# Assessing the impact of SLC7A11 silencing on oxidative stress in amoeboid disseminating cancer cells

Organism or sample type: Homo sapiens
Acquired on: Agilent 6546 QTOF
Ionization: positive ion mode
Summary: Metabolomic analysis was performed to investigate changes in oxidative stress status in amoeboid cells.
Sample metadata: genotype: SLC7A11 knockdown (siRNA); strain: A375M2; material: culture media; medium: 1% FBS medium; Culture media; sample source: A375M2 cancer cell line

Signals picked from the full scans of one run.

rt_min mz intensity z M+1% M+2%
4.37 371.079 5.8e3 - - -
4.39 390.056 4.1e4 1 14 -
4.39 281.988 3.9e4 1 11 -
4.39 223.067 2.7e4 1 14 -
4.39 396.073 1.7e4 1 21 -
4.39 127.062 1.4e4 - - -
4.39 258.027 1.1e4 - - -
4.39 482.066 9.3e3 - - -
4.39 100.038 8.9e3 - - -
4.39 454.993 7.2e3 - - -
4.39 127.050 6.9e3 - - -
4.41 439.111 2.2e4 1 23 -
4.41 461.093 1.2e4 1 23 -
4.41 248.053 9.3e3 - - -
4.41 303.970 8.2e3 - - -
4.41 142.085 7.7e3 - - -
4.41 280.008 7.4e3 - - -
4.41 612.116 7.0e3 - - -
4.41 227.033 6.5e3 - - -
4.41 526.030 6.0e3 - - -
4.42 239.032 3.1e4 1 14 -
4.42 353.024 1.1e4 - - -
4.44 104.106 1.7e4 - - -
4.44 375.006 6.7e3 - - -
4.44 538.190 6.6e3 - - -
4.47 344.129 3.2e4 1 18 -
4.47 237.133 2.7e4 - - -
4.47 116.070 1.0e4 - - -
4.47 333.008 9.9e3 - - -
4.47 213.122 8.2e3 - - -
4.47 304.136 7.1e3 - - -
4.47 224.101 7.0e3 - - -
4.49 452.104 1.6e4 1 22 -
4.49 130.104 6.4e3 - - -
4.49 196.124 5.7e3 - - -
4.51 197.127 2.7e4 - - -
4.51 284.142 8.8e3 - - -
4.51 254.159 7.0e3 - - -
4.52 474.085 8.1e3 1 31 -
4.54 258.143 1.6e4 - - -
4.57 338.113 7.7e3 - - -
4.59 300.370 5.9e3 - - -
4.62 122.070 2.5e4 - - -
4.62 158.995 6.0e3 - - -
4.64 246.933 7.2e3 - - -
4.67 394.916 7.2e3 - - -
4.72 144.047 9.3e3 - - -
4.76 152.946 8.4e3 - - -
4.79 193.972 6.3e3 - - -
4.84 400.933 1.1e4 - - -
4.84 126.127 1.1e4 - - -
4.86 383.035 7.8e3 1 30 -
4.91 203.051 2.2e4 - - -
4.91 162.049 7.5e3 - - -
4.92 264.959 1.2e4 - - -
4.94 167.091 1.1e4 - - -
4.96 148.991 3.2e4 - - -
4.96 242.977 3.0e4 1 8 -
4.96 362.194 2.3e4 - - -
4.96 490.121 2.2e4 1 16 -
4.96 440.139 1.7e4 - - -
4.96 591.162 1.4e4 - - -
4.96 376.972 1.4e4 1 13 -
4.96 370.955 1.0e4 - - -
4.96 512.101 9.0e3 - - -
4.96 482.966 8.3e3 - - -
4.96 170.973 8.1e3 - - -
4.96 607.128 6.9e3 - - -
4.96 512.948 6.2e3 - - -
4.97 133.014 9.4e3 - - -
4.97 158.117 6.4e3 - - -
4.97 159.013 6.4e3 - - -
4.99 219.016 3.4e4 - - -
4.99 157.096 1.9e4 - - -
4.99 157.034 8.1e3 - - -
4.99 288.971 7.8e3 - - -
5.01 135.002 3.4e4 1 5 -
5.01 213.086 1.3e4 - - -
5.01 466.989 1.0e4 1 21 -
5.01 150.967 8.8e3 - - -
5.01 275.072 6.9e3 - - -
5.01 227.047 6.8e3 - - -
5.01 381.057 6.2e3 - - -
5.02 231.096 2.5e4 1 18 -
5.02 128.070 2.2e4 - - -
5.02 143.081 1.4e4 1 13 -
5.02 113.008 1.4e4 - - -
5.02 353.011 1.3e4 1 30 -
5.02 290.959 1.1e4 - - -
5.02 332.040 1.1e4 1 23 -
5.02 348.912 1.0e4 - - -
5.02 167.080 9.6e3 - - -
5.02 312.104 9.6e3 - - -
5.02 174.990 9.5e3 - - -
5.02 100.075 6.5e3 - - -
5.02 264.897 6.1e3 - - -
5.04 253.078 4.1e4 1 11 -
5.04 240.998 2.1e4 1 20 -
5.04 445.006 1.4e4 1 15 -
5.04 173.011 1.2e4 - - -
